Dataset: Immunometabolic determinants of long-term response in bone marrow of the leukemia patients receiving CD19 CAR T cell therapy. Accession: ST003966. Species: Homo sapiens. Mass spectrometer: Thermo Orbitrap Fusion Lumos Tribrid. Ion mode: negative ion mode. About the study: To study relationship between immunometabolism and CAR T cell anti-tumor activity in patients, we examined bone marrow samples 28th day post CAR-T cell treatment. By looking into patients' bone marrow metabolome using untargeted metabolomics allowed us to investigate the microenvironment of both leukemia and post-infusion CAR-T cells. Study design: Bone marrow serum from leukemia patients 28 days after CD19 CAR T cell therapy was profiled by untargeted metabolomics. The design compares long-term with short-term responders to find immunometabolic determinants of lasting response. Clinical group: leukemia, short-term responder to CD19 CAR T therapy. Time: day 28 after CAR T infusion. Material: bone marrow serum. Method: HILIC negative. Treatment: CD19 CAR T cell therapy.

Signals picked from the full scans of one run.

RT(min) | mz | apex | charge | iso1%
2.30 | 178.0510 | 1.1e5 | - | -
2.30 | 195.1391 | 1.1e5 | - | -
2.30 | 329.2336 | 1.1e5 | - | -
2.30 | 167.0713 | 1.1e5 | - | -
2.30 | 218.0458 | 1.0e5 | - | -
2.30 | 290.1762 | 1.0e5 | - | -
2.30 | 214.0581 | 1.0e5 | - | -
2.30 | 217.1081 | 9.8e4 | - | -
2.30 | 177.0557 | 9.5e4 | - | -
2.30 | 94.9950 | 9.4e4 | - | -
2.30 | 195.0776 | 9.1e4 | - | -
2.30 | 226.1086 | 9.0e4 | - | -
2.30 | 145.0143 | 8.9e4 | - | -
2.30 | 142.0203 | 8.7e4 | - | -
2.30 | 221.0308 | 8.4e4 | - | -
2.30 | 265.0634 | 8.4e4 | - | -
2.30 | 192.1155 | 8.4e4 | - | -
2.30 | 759.5668 | 8.2e4 | - | -
2.30 | 193.1598 | 8.1e4 | - | -
2.30 | 127.0764 | 7.8e4 | - | -
2.31 | 172.0880 | 8.8e5 | - | -
2.31 | 114.9341 | 8.0e5 | - | -
2.31 | 240.0429 | 5.8e5 | - | -
2.31 | 243.1602 | 4.6e5 | - | -
2.31 | 250.0140 | 4.3e5 | - | -
2.31 | 237.0617 | 3.8e5 | - | -
2.31 | 167.0349 | 3.4e5 | - | -
2.31 | 201.1132 | 3.2e5 | - | -
2.31 | 265.0748 | 2.3e5 | - | -
2.31 | 187.0976 | 2.1e5 | - | -
2.31 | 199.0976 | 2.0e5 | - | -
2.31 | 121.0444 | 1.7e5 | - | -
2.31 | 186.1136 | 1.7e5 | - | -
2.31 | 183.0120 | 1.6e5 | - | -
2.31 | 214.1448 | 1.6e5 | - | -
2.31 | 355.1586 | 1.5e5 | - | -
2.31 | 173.0819 | 1.4e5 | - | -
2.31 | 173.9575 | 1.3e5 | - | -
2.31 | 299.1491 | 1.3e5 | - | -
2.31 | 180.0667 | 1.2e5 | - | -
